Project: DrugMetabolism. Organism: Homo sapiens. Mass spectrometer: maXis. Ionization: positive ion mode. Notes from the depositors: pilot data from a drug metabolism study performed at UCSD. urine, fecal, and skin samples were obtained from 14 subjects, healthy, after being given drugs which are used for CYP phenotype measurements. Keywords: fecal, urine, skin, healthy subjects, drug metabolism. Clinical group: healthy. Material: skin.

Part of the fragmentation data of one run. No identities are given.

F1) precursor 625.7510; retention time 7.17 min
193.7721 4
393.9709 4
475.9939 4
477.9955 4
540.0078 11
541.0077 4
558.0150 3
622.0288 100
623.0314 75
624.0356 12

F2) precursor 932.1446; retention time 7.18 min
117.0875 1
186.1223 1
215.1462 1
244.1655 1
273.1856 1
447.2924 1
505.3355 1
563.3872 1
621.4191 2
679.4658 1
737.5029 1
738.5038 1
795.5396 1
853.5811 1
929.1652 8
929.6662 10
930.1686 6
932.1440 100

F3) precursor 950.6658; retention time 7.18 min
117.0876 71
157.1177 52
159.1371 48
175.1327 48
186.1233 100
215.1443 66
233.1710 74
244.1654 74
273.1861 61
389.2645 52
505.3464 44
563.3758 81
621.4147 76
679.4567 53
795.5385 58
911.6413 48
920.6449 44
921.1486 44

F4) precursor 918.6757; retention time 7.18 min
117.0878 83
175.1308 80
186.1236 81
215.1436 82
233.1739 54
244.1657 86
273.1873 100
302.2087 81
331.2264 72
389.2611 52
447.2955 61
505.3374 55
563.3805 60
621.4185 59
679.4603 72
737.5007 67
795.5475 67
853.5879 51

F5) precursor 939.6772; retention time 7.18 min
99.0767 48
101.0928 45
115.0708 36
117.0868 76
137.1035 30
157.1209 42
175.1316 64
203.0945 26
233.1746 71
261.1351 28
262.1965 42
291.2192 61
291.7157 29
349.2619 35
407.3055 34
425.3167 26
937.6211 54
938.1181 100

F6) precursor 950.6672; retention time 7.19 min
117.0876 54
175.1301 63
186.1222 73
215.1451 100
233.1752 38
244.1633 59
273.1864 65
302.2076 38
302.7048 36
331.2297 37
389.2661 38
447.2895 50
505.3372 40
621.4244 55
679.4538 79
737.5071 62
795.5439 43
921.1568 43

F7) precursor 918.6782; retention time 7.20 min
117.0879 100
175.1311 87
186.1222 80
215.1445 82
233.1747 50
244.1660 70
273.1865 63
302.2084 60
331.2265 52
389.2565 49
447.2947 62
505.3341 54
563.3785 75
621.4216 65
679.4607 76
737.5039 73
795.5438 53
853.5859 48

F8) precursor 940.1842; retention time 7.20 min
101.0918 32
108.0793 29
115.0726 37
117.0861 86
137.1045 28
157.1208 28
166.1277 51
175.1303 86
233.1741 53
261.1344 30
262.1983 42
291.1520 28
291.2166 35
319.1786 29
771.4469 25
937.6116 78
938.1215 96
938.6217 100

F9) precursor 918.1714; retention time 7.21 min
117.0875 58
157.1188 49
175.1316 69
186.1217 53
215.1445 100
233.1743 44
244.1656 70
273.1872 97
302.2084 48
331.2280 51
447.2943 69
505.3395 58
563.3785 54
621.4164 60
679.4595 53
737.4984 74
795.5444 59
853.5854 45

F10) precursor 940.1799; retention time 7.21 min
87.0390 22
115.0694 25
117.0858 54
157.1192 36
166.1248 31
175.1332 95
231.1566 19
232.1139 30
233.1743 90
261.1328 51
291.2156 71
300.2282 19
319.1839 25
349.2578 22
936.6548 27
937.6115 37
938.1216 89
938.6285 100

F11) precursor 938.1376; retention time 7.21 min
87.0405 23
99.0770 22
115.0702 20
117.0882 34
137.1031 26
159.1352 39
166.1262 18
175.1303 60
195.1511 23
233.1732 56
262.1920 41
291.2162 32
349.2601 28
378.2773 16
933.6461 100
934.1532 70
934.6543 29
938.1259 66

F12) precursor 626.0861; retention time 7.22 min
194.1072 4
541.0123 5
622.0294 21
623.0322 100
624.0363 18
